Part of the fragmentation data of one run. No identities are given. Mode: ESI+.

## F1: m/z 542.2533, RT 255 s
Very strong, > 60 % | 542.2531
Medium, 5–25 % | 533.2482 533.7485 520.2407 520.7414 528.2549 534.2490
Weak, ≤ 5 % | 511.2339 527.2479 528.7561

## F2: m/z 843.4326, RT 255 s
Very strong, > 60 % | 182.0996
Strong, 25–60 % | 565.3615 432.2486 251.1302 253.1454 563.3463
Medium, 5–25 % | 234.0988 384.2469 223.1332 382.2304

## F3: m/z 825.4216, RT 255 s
Very strong, > 60 % | 425.2249 182.0999 251.1297
Strong, 25–60 % | 432.2487 563.3474 253.1443 565.3618
Medium, 5–25 % | 426.2281 184.1148 433.2507

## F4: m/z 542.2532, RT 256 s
Very strong, > 60 % | 542.2530
Medium, 5–25 % | 533.2473 533.7476 520.2403 528.2539 520.7412 534.2473
Weak, ≤ 5 % | 511.2338 528.7562 527.2470

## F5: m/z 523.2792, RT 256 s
Very strong, > 60 % | 198.2048 136.0543
Medium, 5–25 % | 227.0888 199.2084 199.0910 278.1021 233.0778 250.1056 314.1252 397.1649

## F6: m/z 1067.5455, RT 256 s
Very strong, > 60 % | 1067.5458
Strong, 25–60 % | 542.2525 542.7544
Medium, 5–25 % | 543.2557 1045.5624
Weak, ≤ 5 % | 1039.4866 1028.5376 1046.5615 1040.4839 1029.5370

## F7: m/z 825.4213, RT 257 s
Very strong, > 60 % | 251.1296 182.0994 432.2478
Strong, 25–60 % | 563.3460 564.3499 234.0977 223.1331 252.1329
Medium, 5–25 % | 433.2509 382.2306

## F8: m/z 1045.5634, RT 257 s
Very strong, > 60 % | 1045.5629 1028.5399
Strong, 25–60 % | 1029.5366 1011.5143 1012.5121
Medium, 5–25 % | 1010.5323 1027.5508 227.0880 1030.5385 1009.5441

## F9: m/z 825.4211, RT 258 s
Very strong, > 60 % | 251.1293 432.2482 182.0994
Strong, 25–60 % | 563.3464 223.1328 433.2508 564.3504
Medium, 5–25 % | 234.0977 252.1327 382.2307

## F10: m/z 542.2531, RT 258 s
Very strong, > 60 % | 542.2523
Strong, 25–60 % | 533.2490
Medium, 5–25 % | 253.1445 533.7463 520.2388 142.0639 528.2533 520.7406 225.1490 534.2499

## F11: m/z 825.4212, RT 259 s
Very strong, > 60 % | 251.1295 182.0991 432.2483
Strong, 25–60 % | 563.3459 253.1444 565.3622 223.1327 184.1148 234.0984 564.3483

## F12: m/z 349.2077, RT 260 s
Very strong, > 60 % | 155.0655 167.0660 181.0828 129.0472
Strong, 25–60 % | 169.0824 183.0980 143.0640 195.0986 209.1159 207.0999

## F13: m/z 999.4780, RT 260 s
Very strong, > 60 % | 407.2133
Strong, 25–60 % | 408.2157
Medium, 5–25 % | 511.2265 512.2306
Weak, ≤ 5 % | 409.2184 513.2336 367.2166

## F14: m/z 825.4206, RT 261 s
Very strong, > 60 % | 299.2462 182.0983 251.1288
Strong, 25–60 % | 432.2484 565.3596 253.1442 563.3442 223.1330 599.3690 184.1150

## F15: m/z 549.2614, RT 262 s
Very strong, > 60 % | 549.2610
Medium, 5–25 % | 540.2561 540.7556 527.2483 527.7504 535.2632 541.2564
Weak, ≤ 5 % | 518.2421 534.2552 535.7650

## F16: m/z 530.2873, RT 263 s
Very strong, > 60 % | 212.2217 136.0541
Strong, 25–60 % | 227.0877
Medium, 5–25 % | 199.0908 213.2262 278.1012 314.1248 250.1053 296.1123 233.0779

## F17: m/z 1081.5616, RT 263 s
Very strong, > 60 % | 1081.5613 549.2617
Strong, 25–60 % | 549.7631
Medium, 5–25 % | 550.2646 1059.5795 1060.5833 1042.5549 1053.5022
Weak, ≤ 5 % | 550.7647 1025.5320

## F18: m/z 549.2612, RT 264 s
Very strong, > 60 % | 549.2610
Medium, 5–25 % | 540.2557 540.7560 527.2481 527.7488 535.2632
Weak, ≤ 5 % | 541.2562 518.2418 534.2558 535.7652

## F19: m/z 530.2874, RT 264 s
Very strong, > 60 % | 212.2217 136.0539
Strong, 25–60 % | 227.0879
Medium, 5–25 % | 213.2248 278.1016 199.0907 233.0784 314.1256 397.1665 250.1053

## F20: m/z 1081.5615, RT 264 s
Very strong, > 60 % | 1081.5605
Strong, 25–60 % | 549.2616 549.7626
Medium, 5–25 % | 550.2640 1059.5780 1042.5559 1060.5842 1053.5024
Weak, ≤ 5 % | 1025.5311 550.7637

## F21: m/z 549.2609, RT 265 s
Very strong, > 60 % | 549.2612
Medium, 5–25 % | 540.2555 540.7567 527.2488 535.2641 541.2560 527.7505
Weak, ≤ 5 % | 518.2435 535.7644 534.2556

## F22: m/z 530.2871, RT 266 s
Very strong, > 60 % | 212.2219 136.0541
Medium, 5–25 % | 227.0875 213.2256 278.1025 233.0770 237.2061 199.0913 314.1247 296.1136

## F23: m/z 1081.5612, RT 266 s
Very strong, > 60 % | 1081.5616
Strong, 25–60 % | 549.2617 549.7629
Medium, 5–25 % | 550.2640 1059.5778 1042.5543 1060.5837 1053.4990
Weak, ≤ 5 % | 550.7656 1025.5275

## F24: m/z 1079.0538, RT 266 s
Very strong, > 60 % | 549.2612
Strong, 25–60 % | 549.7626 1059.5785
Medium, 5–25 % | 1060.5828 1042.5542 550.2639 1025.5302 1079.0537 1043.5570 1053.4989

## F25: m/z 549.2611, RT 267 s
Very strong, > 60 % | 549.2610
Medium, 5–25 % | 540.2549 540.7554 527.2498 527.7498 541.2550 535.2615
Weak, ≤ 5 % | 535.7643 518.2439 534.2538

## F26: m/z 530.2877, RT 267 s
Very strong, > 60 % | 212.2212 136.0542
Strong, 25–60 % | 227.0879
Medium, 5–25 % | 199.0920 250.1040 213.2235 278.1035 237.2073 296.1134 397.1670

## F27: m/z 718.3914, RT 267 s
Very strong, > 60 % | 226.1032 115.0630 136.0538
Strong, 25–60 % | 356.2368 102.0297 549.2624 328.2382 198.1070 718.3932
Medium, 5–25 % | 226.2023

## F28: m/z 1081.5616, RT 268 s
Very strong, > 60 % | 1081.5618
Strong, 25–60 % | 549.2606
Medium, 5–25 % | 549.7639 550.2627 1059.5830
Weak, ≤ 5 % | 1042.5471 1060.5782 1053.5039 1043.5560 1023.4939

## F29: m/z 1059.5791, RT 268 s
Very strong, > 60 % | 1059.5796 1042.5552
Strong, 25–60 % | 1043.5581 1025.5302 1041.5699 1026.5325
Medium, 5–25 % | 1024.5492 1023.5593 1044.5554 227.0885

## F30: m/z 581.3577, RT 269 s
Very strong, > 60 % | 182.0994
Strong, 25–60 % | 251.1294 223.1332 209.1161
Medium, 5–25 % | 136.0907 183.1017 145.0800 432.2488 143.0642 157.0811

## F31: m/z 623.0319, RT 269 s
Very strong, > 60 % | 540.0042 623.0319
Strong, 25–60 % | 477.9856 558.0146 393.9644
Medium, 5–25 % | 475.9897 455.9836 413.9718 415.9669 331.9451

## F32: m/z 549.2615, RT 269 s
Very strong, > 60 % | 549.2603
Medium, 5–25 % | 540.2548 540.7555 527.2482 535.2667 518.2439 531.2529 541.2573 531.7465
Weak, ≤ 5 % | 535.7650

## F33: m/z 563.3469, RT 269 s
Very strong, > 60 % | 182.0995
Strong, 25–60 % | 251.1298 223.1331 432.2474 209.1166
Medium, 5–25 % | 183.1009 145.0804 136.0898 143.0644 234.1003

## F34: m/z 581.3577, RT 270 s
Very strong, > 60 % | 182.0996
Strong, 25–60 % | 251.1298 223.1330 209.1165
Medium, 5–25 % | 136.0905 432.2473 145.0805 183.1018 143.0644 181.0836

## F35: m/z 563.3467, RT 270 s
Very strong, > 60 % | 182.0993
Strong, 25–60 % | 223.1335 251.1300 209.1161
Medium, 5–25 % | 143.0644 432.2471 157.0814 234.0984 181.0839 145.0795

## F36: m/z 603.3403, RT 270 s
Very strong, > 60 % | 603.3397 380.2125
Strong, 25–60 % | 511.2757
Medium, 5–25 % | 288.1454 381.2157 382.2269 330.1575 512.2790 204.0827 422.2249

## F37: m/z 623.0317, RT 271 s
Very strong, > 60 % | 540.0037 623.0314
Strong, 25–60 % | 477.9853 558.0154
Medium, 5–25 % | 393.9638 475.9893 455.9828 413.9708 415.9665 331.9442

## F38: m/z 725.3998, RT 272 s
Very strong, > 60 % | 226.1041 115.0626 136.0542
Strong, 25–60 % | 370.2517 102.0298 725.3973 240.2178 342.2553
Medium, 5–25 % | 540.7684 231.0820

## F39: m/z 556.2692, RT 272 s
Very strong, > 60 % | 556.2690
Medium, 5–25 % | 547.2648 547.7655 534.2566 534.7573 542.2697
Weak, ≤ 5 % | 548.2650 525.2501 542.7735 541.2648

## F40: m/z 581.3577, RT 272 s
Very strong, > 60 % | 182.0999
Strong, 25–60 % | 253.1455
Medium, 5–25 % | 225.1487 183.1009 211.1322 157.0809 136.0902 235.1343 270.1738 145.0797

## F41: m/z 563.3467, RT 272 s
Very strong, > 60 % | 182.1000
Strong, 25–60 % | 253.1454 183.1005
Medium, 5–25 % | 136.0899 225.1487 251.1293 171.0985 145.0801 211.1331 157.0811

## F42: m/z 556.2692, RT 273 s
Very strong, > 60 % | 556.2691
Medium, 5–25 % | 547.2623 547.7645 534.2559 534.7571 542.2712
Weak, ≤ 5 % | 548.2629 525.2488 542.7728 541.2640

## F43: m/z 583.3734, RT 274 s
Very strong, > 60 % | 182.0996
Strong, 25–60 % | 253.1455
Medium, 5–25 % | 225.1490 136.0903 211.1318 183.1020 157.0814 254.1481 235.1340 164.0878

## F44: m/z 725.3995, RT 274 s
Very strong, > 60 % | 226.1041 115.0627 136.0541 370.2522
Strong, 25–60 % | 102.0297 240.2186 437.1888 342.2548 725.4004 540.7695

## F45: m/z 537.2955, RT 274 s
Very strong, > 60 % | 226.2383 136.0539
Medium, 5–25 % | 227.0878 227.2418 199.0916 415.1766 250.1054 314.1244 137.0575 119.0618

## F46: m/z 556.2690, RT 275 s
Very strong, > 60 % | 556.2697
Medium, 5–25 % | 547.2635 547.7627 534.2595 542.2730 548.2631 525.2489 534.7560
Weak, ≤ 5 % | 542.7763 525.7506

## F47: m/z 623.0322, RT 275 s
Very strong, > 60 % | 540.0038 623.0317
Strong, 25–60 % | 477.9859 558.0159
Medium, 5–25 % | 393.9651 455.9834 475.9903 413.9714 331.9448 415.9674

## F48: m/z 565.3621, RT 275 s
Very strong, > 60 % | 182.0996
Strong, 25–60 % | 251.1289 253.1454 183.1011 223.1328
Medium, 5–25 % | 136.0899 209.1163 432.2496 157.0823 234.0984

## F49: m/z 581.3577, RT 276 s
Very strong, > 60 % | 182.0995
Strong, 25–60 % | 251.1292
Medium, 5–25 % | 223.1328 253.1462 136.0905 183.1013 209.1154 157.0817 145.0795 432.2485

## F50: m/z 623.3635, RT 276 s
Very strong, > 60 % | 540.0040
Strong, 25–60 % | 477.9857 558.0143 393.9638
Medium, 5–25 % | 475.9903 299.2472 455.9833 413.9709 415.9670 331.9457

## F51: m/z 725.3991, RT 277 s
Very strong, > 60 % | 226.1035 136.0536 115.0630 384.2675
Strong, 25–60 % | 102.0299 725.3994 254.2346 356.2711
Medium, 5–25 % | 70.0364 231.0842

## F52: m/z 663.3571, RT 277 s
Very strong, > 60 % | 663.3572
Medium, 5–25 % | 340.1555
Weak, ≤ 5 % | 340.6568 228.0418 365.0969 501.3037 341.1581 299.2478 421.1271 268.1307

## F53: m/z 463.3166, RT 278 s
Very strong, > 60 % | 145.0803 185.1144 183.0990 159.0970 133.0791 171.0981 197.1154
Strong, 25–60 % | 131.0628 119.0620 105.0452

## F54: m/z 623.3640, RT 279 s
Very strong, > 60 % | 540.0041
Strong, 25–60 % | 477.9858 558.0160
Medium, 5–25 % | 475.9904 393.9644 455.9827 415.9667 413.9709 331.9442 351.9518

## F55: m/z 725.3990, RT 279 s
Very strong, > 60 % | 226.1034 115.0627 136.0543
Strong, 25–60 % | 384.2682 102.0298 725.3940 356.2706 254.2354
Medium, 5–25 % | 198.1089 463.3212

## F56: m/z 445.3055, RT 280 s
Very strong, > 60 % | 145.0802 445.3051 133.0795 171.0977
Strong, 25–60 % | 131.0629 143.0642 159.0966 119.0621 183.0990 157.0809

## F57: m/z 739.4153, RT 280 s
Very strong, > 60 % | 226.1039 115.0628
Strong, 25–60 % | 370.2508 136.0541 102.0298 554.7851 739.4155
Medium, 5–25 % | 240.2182 342.2541 198.1070

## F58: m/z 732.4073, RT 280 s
Very strong, > 60 % | 226.1038 136.0541 115.0628 384.2675
Strong, 25–60 % | 732.4063 254.2351 102.0299 356.2723 540.7693 723.9014

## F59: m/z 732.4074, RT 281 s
Very strong, > 60 % | 226.1041 115.0628 136.0539
Strong, 25–60 % | 384.2677 732.4056 102.0298 254.2346 356.2716 540.7689
Medium, 5–25 % | 723.8998

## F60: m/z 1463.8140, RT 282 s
Very strong, > 60 % | 1463.8135
Weak, ≤ 5 % | 966.4635 967.4630 1080.5406

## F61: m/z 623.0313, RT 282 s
Very strong, > 60 % | 540.0046 623.0319
Strong, 25–60 % | 477.9859 558.0151
Medium, 5–25 % | 475.9899 393.9641 455.9828 413.9713 415.9664 331.9449

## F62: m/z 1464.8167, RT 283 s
Very strong, > 60 % | 1464.8158
Medium, 5–25 % | 966.4619 967.4669
Weak, ≤ 5 % | 1080.5397 1446.7997 1445.8019 1081.5469 1447.7938 968.4673 949.4423

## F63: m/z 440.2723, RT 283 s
Very strong, > 60 % | 299.2475
Medium, 5–25 % | 300.2509 268.2518
Weak, ≤ 5 % | 154.9900 269.2555 95.0598 301.2527 109.0769 123.0941 243.2189

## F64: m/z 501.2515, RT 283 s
Very strong, > 60 % | 102.0304 136.0535
Strong, 25–60 % | 115.0632 467.1894 84.0172 481.1906 480.6898 472.1841 489.2055
Medium, 5–25 % | 458.6791

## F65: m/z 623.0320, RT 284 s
Very strong, > 60 % | 540.0044 623.0317
Strong, 25–60 % | 477.9860 558.0151
Medium, 5–25 % | 393.9647 475.9897 455.9828 413.9705 415.9666 331.9445

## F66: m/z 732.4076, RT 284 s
Very strong, > 60 % | 226.1039 115.0629 136.0541
Strong, 25–60 % | 384.2672 102.0299 732.4059 254.2352 356.2714
Medium, 5–25 % | 540.7698 198.1068

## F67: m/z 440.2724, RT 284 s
Very strong, > 60 % | 299.2473
Medium, 5–25 % | 300.2510 268.2510
Weak, ≤ 5 % | 154.9894 269.2549 109.0764 301.2525 437.1864 98.9582 95.0596

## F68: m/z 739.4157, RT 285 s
Very strong, > 60 % | 226.1039 115.0630
Strong, 25–60 % | 384.2682 136.0541 356.2721 102.0300 739.4150
Medium, 5–25 % | 254.2343 547.7796 198.1072

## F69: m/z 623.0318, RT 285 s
Very strong, > 60 % | 540.0042 623.0316
Strong, 25–60 % | 477.9854 558.0150
Medium, 5–25 % | 393.9648 475.9897 455.9836 413.9708 415.9670 331.9442

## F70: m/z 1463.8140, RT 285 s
Very strong, > 60 % | 1463.8151
Weak, ≤ 5 % | 966.4654 967.4665 1461.7983 751.3767 1446.7964 485.3008 366.3825 751.8857 968.4704

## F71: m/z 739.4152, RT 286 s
Very strong, > 60 % | 226.1043 115.0628
Strong, 25–60 % | 136.0538 739.4131 102.0297 384.2677 398.2827
Medium, 5–25 % | 231.0828 198.1065 254.2347

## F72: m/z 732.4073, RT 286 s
Very strong, > 60 % | 226.1037 136.0540 115.0627
Strong, 25–60 % | 384.2663 102.0299 254.2356 732.4080 198.1069 70.0363
Medium, 5–25 % | 356.2713

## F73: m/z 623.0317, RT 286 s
Very strong, > 60 % | 540.0040 623.0316
Strong, 25–60 % | 477.9851 558.0142 393.9640
Medium, 5–25 % | 475.9903 455.9827 413.9704 415.9662 331.9441

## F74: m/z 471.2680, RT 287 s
Very strong, > 60 % | 299.2474
Strong, 25–60 % | 300.2505
Medium, 5–25 % | 154.9905 98.9586
Weak, ≤ 5 % | 173.0024 95.0597 109.0754 123.0938 301.2523 137.1114

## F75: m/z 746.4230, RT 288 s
Very strong, > 60 % | 226.1039
Strong, 25–60 % | 115.0629 384.2677 746.4219 136.0540 554.7852 102.0300 254.2351 356.2722 555.2869

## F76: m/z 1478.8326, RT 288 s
Very strong, > 60 % | 1478.8322
Medium, 5–25 % | 966.4618 967.4673
Weak, ≤ 5 % | 1080.5439 1460.8114 1459.8165 1081.5458 1461.8152 968.4698 949.4415

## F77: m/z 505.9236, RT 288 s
Very strong, > 60 % | 102.0301 136.0542 299.2468
Strong, 25–60 % | 115.0638 467.1885 84.0172 480.6922
Medium, 5–25 % | 472.1842 489.2030 502.7016

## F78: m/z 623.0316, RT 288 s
Very strong, > 60 % | 540.0041 623.0320
Strong, 25–60 % | 477.9860 558.0143
Medium, 5–25 % | 393.9636 455.9828 475.9895 415.9670 413.9707 331.9446

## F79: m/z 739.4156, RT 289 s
Very strong, > 60 % | 226.1042 115.0628 136.0542
Strong, 25–60 % | 398.2839 102.0300 739.4141 268.2516 370.2882
Medium, 5–25 % | 540.7689 198.1072

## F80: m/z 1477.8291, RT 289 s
Very strong, > 60 % | 1477.8296
Weak, ≤ 5 % | 966.4628 967.4657 1463.8164 1464.8264 968.4632 1080.5422 1460.8119 1461.8081

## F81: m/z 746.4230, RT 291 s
Very strong, > 60 % | 226.1040
Strong, 25–60 % | 115.0629 136.0542 746.4229 102.0299 384.2681
Medium, 5–25 % | 198.1070 554.7840 254.2354 231.0829

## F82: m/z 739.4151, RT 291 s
Very strong, > 60 % | 226.1036 136.0536 115.0628 398.2838
Strong, 25–60 % | 102.0300 739.4137 370.2881 268.2517
Medium, 5–25 % | 540.7689 389.1757

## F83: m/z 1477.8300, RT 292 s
Very strong, > 60 % | 1477.8268
Weak, ≤ 5 % | 966.4618 1464.8167 765.4009 967.4646 1463.8336 765.8962 485.2984 605.2652 1081.5311

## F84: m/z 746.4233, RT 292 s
Very strong, > 60 % | 226.1039
Strong, 25–60 % | 115.0629 136.0542 102.0299 746.4221 398.2836
Medium, 5–25 % | 198.1075 384.2674 231.0833 70.0362

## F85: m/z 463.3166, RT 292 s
Very strong, > 60 % | 145.0801 157.0810 119.0618 131.0634 133.0791 105.0457
Strong, 25–60 % | 171.0986 169.0818 159.0973 143.0642

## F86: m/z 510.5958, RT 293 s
Very strong, > 60 % | 114.0675
Strong, 25–60 % | 299.2477 102.0295 136.0533
Medium, 5–25 % | 115.0640 396.2306 70.0356 300.2506 406.6594 487.6968

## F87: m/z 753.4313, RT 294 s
Very strong, > 60 % | 226.1039
Strong, 25–60 % | 115.0628 398.2838 136.0541 753.4298 554.7853 102.0298 555.2859
Medium, 5–25 % | 268.2510 370.2874

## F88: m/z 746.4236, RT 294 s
Very strong, > 60 % | 226.1042
Strong, 25–60 % | 115.0627 136.0538 102.0297
Medium, 5–25 % | 398.2821 198.1074 746.4241 370.2875 268.2514 547.7767

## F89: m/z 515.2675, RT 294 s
Very strong, > 60 % | 102.0302
Strong, 25–60 % | 136.0541 84.0171 503.2177 481.2036 481.7065 494.7044 115.0629
Medium, 5–25 % | 495.2077 446.1781

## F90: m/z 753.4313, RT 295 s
Very strong, > 60 % | 226.1038
Strong, 25–60 % | 115.0628 398.2841 136.0540 753.4313 102.0300 554.7855 268.2520
Medium, 5–25 % | 198.1074 555.2860

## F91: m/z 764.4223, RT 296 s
Very strong, > 60 % | 764.4213
Strong, 25–60 % | 115.0628 102.0299 226.1040 565.7773 566.2764
Medium, 5–25 % | 398.2842 557.2612 268.2519 136.0542

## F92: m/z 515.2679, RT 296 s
Very strong, > 60 % | 102.0301
Strong, 25–60 % | 136.0544 84.0180 481.2072 503.2213 115.0626
Medium, 5–25 % | 495.2031 472.6889 70.0353 486.1988

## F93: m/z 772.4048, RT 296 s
Very strong, > 60 % | 772.4061
Medium, 5–25 % | 750.3895 750.8951 751.3949 551.7509 573.7639 552.2510 574.2606 763.9016
Weak, ≤ 5 % | 763.4004

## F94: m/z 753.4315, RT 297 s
Very strong, > 60 % | 226.1041
Strong, 25–60 % | 115.0630 398.2840 136.0539 102.0296 753.4299 554.7846
Medium, 5–25 % | 268.2516 198.1071 370.2884

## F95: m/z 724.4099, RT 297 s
Very strong, > 60 % | 226.1040 115.0631 136.0539
Strong, 25–60 % | 102.0298 368.2724 724.4088 198.1068
Medium, 5–25 % | 540.7706 231.0830 86.0693

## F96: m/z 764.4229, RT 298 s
Very strong, > 60 % | 764.4219
Strong, 25–60 % | 102.0292 115.0634 565.7783 226.1048 743.3805 743.8839 398.2849
Medium, 5–25 % | 557.2631 268.2523

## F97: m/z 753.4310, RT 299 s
Very strong, > 60 % | 226.1038
Strong, 25–60 % | 115.0630 102.0298 136.0540 398.2839 198.1067
Medium, 5–25 % | 554.7839 753.4296 370.2885 268.2510

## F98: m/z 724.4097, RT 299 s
Very strong, > 60 % | 115.0629 226.1033 136.0544
Strong, 25–60 % | 368.2728 102.0299 724.4061
Medium, 5–25 % | 541.2722 84.0163 231.0832 198.1069

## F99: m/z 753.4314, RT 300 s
Very strong, > 60 % | 226.1035 115.0627
Strong, 25–60 % | 136.0539 102.0296 398.2838 198.1070
Medium, 5–25 % | 389.1743 555.2853 268.2505 370.2865

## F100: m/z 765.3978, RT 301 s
Very strong, > 60 % | 765.3959
Medium, 5–25 % | 115.0628 226.1031 743.3843 136.0540 743.8774 559.7440 751.9099 757.3971 557.2585

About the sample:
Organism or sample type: Bacillus sp.
Instrument: impact HD
Study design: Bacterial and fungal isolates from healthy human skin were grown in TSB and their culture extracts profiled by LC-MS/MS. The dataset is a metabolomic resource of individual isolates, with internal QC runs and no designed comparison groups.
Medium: TSB
Setting: human skin isolate
Extract: SPE HLB, 100% MeOH elution
Material: culture extract of skin isolate
Dataset: Human Skin Microbiome Isolates
